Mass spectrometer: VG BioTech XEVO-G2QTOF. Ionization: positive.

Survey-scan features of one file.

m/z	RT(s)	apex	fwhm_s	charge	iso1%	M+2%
233.076	676	1.7e2	15	-	-	-
242.282	677	1.8e2	6	-	-	-
151.095	677	1.8e2	6	-	-	-
145.986	677	1.5e2	16	-	-	-
381.237	677	1.4e2	15	-	-	-
128.107	678	4.3e2	14	-	-	-
251.185	678	2.9e2	15	-	-	-
136.020	678	2.2e2	9	-	-	-
561.385	678	1.9e2	5	-	-	-
236.965	678	1.9e2	10	-	-	-
681.257	680	5.6e2	6	-	-	-
616.408	680	3.1e2	4	-	-	-
828.482	680	2.1e2	6	-	-	-
279.093	680	1.5e2	6	-	-	-
315.197	680	1.4e2	15	-	-	-
621.281	681	4.0e2	5	-	-	-
451.287	681	2.2e2	9	-	-	-
633.426	681	1.8e2	14	-	-	-
170.096	681	1.7e2	7	-	-	-
662.409	681	1.6e2	6	-	-	-
831.469	681	1.5e2	12	-	-	-
254.155	682	3.5e2	23	-	-	-
565.149	682	3.4e2	13	-	-	-
240.159	682	3.2e2	8	-	-	-
112.086	682	2.3e2	28	-	-	-
202.179	682	2.1e2	10	-	-	-
831.489	682	1.8e2	8	-	-	-
526.234	682	1.5e2	12	-	-	-
381.164	682	1.4e2	23	-	-	-
355.413	682	1.3e2	4	-	-	-
337.216	682	1.3e2	8	-	-	-
367.185	683	2.2e2	17	-	-	-
673.286	684	2.5e2	9	-	-	-
671.268	685	4.7e2	7	-	-	-
1296.541	685	1.2e2	6	-	-	-
605.281	688	2.5e2	9	-	-	-
182.191	689	1.8e2	22	-	-	-
103.131	689	1.4e2	15	-	-	-
279.156	690	3.8e2	4	-	-	-
354.409	691	4.4e2	57	-	-	-
167.032	691	4.1e2	3	-	-	-
436.340	691	3.3e2	4	-	-	-
1029.672	691	2.4e2	9	-	-	-
251.185	691	2.1e2	15	-	-	-
534.813	691	1.9e2	11	2	65	-
534.326	692	2.1e2	10	-	-	-
556.338	692	1.9e2	4	-	-	-
371.317	692	1.5e2	6	-	-	-
632.119	692	1.3e2	6	-	-	-
490.288	693	4.9e2	12	-	-	-
876.661	693	3.5e2	13	-	-	-
468.275	693	2.9e2	15	-	-	-
900.580	693	1.8e2	6	-	-	-
512.299	694	4.6e2	9	1	34	-
832.629	694	3.6e2	12	1	37	-
899.623	694	2.3e2	6	-	-	-
767.492	694	2.3e2	8	-	-	-
631.105	694	1.8e2	8	-	-	-
832.607	694	1.5e2	11	-	-	-
856.580	694	1.4e2	9	-	-	-
471.302	694	1.4e2	9	-	-	-
793.555	696	4.2e2	8	-	-	-
811.552	696	2.5e2	13	1	29	-
479.822	696	2.5e2	12	2	54	-
920.677	696	1.7e2	9	-	-	-
766.546	697	5.2e2	10	-	-	-
634.432	697	4.9e2	8	-	-	-
817.565	697	3.6e2	10	-	-	-
171.146	697	3.3e2	12	-	-	-
480.423	697	2.7e2	8	-	-	-
458.333	697	2.6e2	7	-	-	-
419.371	697	2.5e2	11	-	-	-
524.441	697	2.4e2	11	-	-	-
985.636	697	2.3e2	7	-	-	-
789.612	697	2.3e2	7	-	-	-
182.188	697	2.2e2	10	-	-	-
591.393	697	2.1e2	14	-	-	-
234.963	697	2.1e2	15	-	-	-
877.660	697	1.4e2	7	-	-	-
255.158	697	1.2e2	11	-	-	-
821.406	699	4.3e2	3	1	50	-
242.285	699	3.4e2	5	-	-	-
502.346	699	3.0e2	14	-	-	-
680.352	700	5.5e2	8	-	-	-
501.348	700	5.0e2	9	-	-	-
413.299	700	4.7e2	8	-	-	-
457.330	700	4.4e2	15	-	-	-
678.476	700	3.3e2	5	-	-	-
695.345	700	1.7e2	6	-	-	-
142.097	700	1.4e2	8	-	-	-
170.097	701	1.5e2	8	-	-	-
693.319	701	1.4e2	7	-	-	-
942.646	701	1.2e2	7	-	-	-
139.914	701	1.6e2	7	-	-	-
335.198	703	4.8e2	16	-	-	-
128.107	703	3.2e2	15	-	-	-
254.154	703	3.0e2	4	-	-	-
235.178	703	2.6e2	6	-	-	-
251.181	703	1.7e2	5	-	-	-
100.076	703	1.6e2	5	-	-	-
349.174	704	5.9e2	5	-	-	-
171.150	704	5.0e2	16	-	-	-
429.239	704	2.8e2	8	-	-	-
457.340	704	2.6e2	3	-	-	-
788.612	704	2.4e2	14	-	-	-
855.569	704	1.8e2	5	-	-	-
942.608	704	1.8e2	8	-	-	-
129.067	704	1.8e2	5	-	-	-
369.201	704	1.7e2	16	-	-	-
132.137	704	1.4e2	5	-	-	-
368.195	704	1.4e2	4	-	-	-
721.496	704	5.3e2	5	-	-	-
413.177	704	2.9e2	4	-	-	-
365.161	704	2.8e2	4	-	-	-
122.922	704	2.1e2	5	-	-	-
608.312	704	2.0e2	4	-	-	-
353.207	705	3.1e2	14	1	30	-
233.081	705	3.0e2	9	-	-	-
381.170	705	2.5e2	7	-	-	-
399.201	705	2.3e2	4	-	-	-
240.164	705	2.3e2	2	-	-	-
122.925	705	2.2e2	6	-	-	-
566.167	705	1.8e2	6	-	-	-
525.206	705	1.7e2	6	-	-	-
191.959	705	1.6e2	3	-	-	-
179.063	705	1.2e2	8	-	-	-
289.144	705	5.7e2	19	-	-	-
130.159	705	4.6e2	43	-	-	-
458.272	705	4.0e2	3	-	-	-
112.086	705	2.6e2	11	-	-	-
236.142	705	2.6e2	9	-	-	-
128.103	705	2.0e2	3	-	-	-
353.217	705	1.9e2	6	-	-	-
189.961	705	1.7e2	16	-	-	-
647.242	705	1.2e2	6	-	-	-
809.545	706	4.0e2	3	-	-	-
677.473	706	3.1e2	3	-	-	-
526.224	706	2.4e2	7	-	-	-
786.450	706	2.1e2	4	-	-	-
427.163	706	1.9e2	2	-	-	-
399.195	706	1.9e2	7	-	-	-
279.093	706	1.8e2	16	-	-	-
731.129	706	1.6e2	6	-	-	-
459.264	706	1.5e2	2	-	-	-
88.076	706	1.3e2	4	-	-	-
365.183	706	1.3e2	3	-	-	-
363.157	706	2.4e2	8	-	-	-
337.205	706	2.3e2	3	-	-	-
646.265	706	2.3e2	8	-	-	-
765.537	706	2.1e2	2	-	-	-
635.415	706	1.2e2	5	-	-	-
525.220	707	4.2e2	4	-	-	-
86.079	707	2.4e2	7	-	-	-
323.128	707	1.4e2	6	-	-	-
103.955	707	1.3e2	15	-	-	-
381.165	707	2.9e2	12	-	-	-
242.280	707	2.4e2	2	-	-	-
275.128	707	1.8e2	4	-	-	-
897.607	707	1.8e2	4	-	-	-
441.260	707	1.4e2	8	-	-	-
465.330	707	1.4e2	4	-	-	-
235.132	707	1.4e2	6	-	-	-
973.527	707	1.4e2	5	-	-	-
413.304	707	1.3e2	8	-	-	-
430.248	707	1.2e2	5	-	-	-
637.410	708	5.3e2	6	-	-	-
419.318	708	4.6e2	7	-	-	-
457.266	708	3.9e2	7	-	-	-
646.242	708	2.7e2	5	-	-	-
545.380	708	1.8e2	6	-	-	-
149.021	708	1.3e2	14	-	-	-
136.018	708	1.2e2	23	-	-	-
351.191	708	4.7e2	11	-	-	-
677.461	708	3.0e2	6	-	-	-
363.151	708	2.5e2	7	-	-	-
102.093	708	1.5e2	7	-	-	-
103.131	708	1.4e2	14	-	-	-
121.065	709	3.7e2	11	-	-	-
233.076	709	3.1e2	9	-	-	-
429.244	709	2.2e2	6	-	-	-
142.098	709	1.3e2	6	-	-	-
114.092	709	1.3e2	9	-	-	-
321.126	709	1.2e2	10	-	-	-
638.411	709	3.6e2	5	-	-	-
124.086	709	3.5e2	12	-	-	-
121.061	709	2.8e2	12	-	-	-
383.187	709	2.1e2	15	-	-	-
187.123	709	1.7e2	6	-	-	-
158.152	709	1.2e2	15	-	-	-
111.116	711	1.9e2	5	-	-	-
112.018	711	1.4e2	7	-	-	-
761.424	711	1.4e2	8	-	-	-
749.402	712	3.8e2	8	-	-	-
850.447	712	2.2e2	5	-	-	-
236.146	712	2.0e2	14	-	-	-
809.418	714	5.6e2	10	1	66	-
845.601	714	3.9e2	10	-	-	-
766.520	714	3.7e2	12	-	-	-
897.447	714	1.9e2	8	-	-	-
641.285	714	1.4e2	11	-	-	-
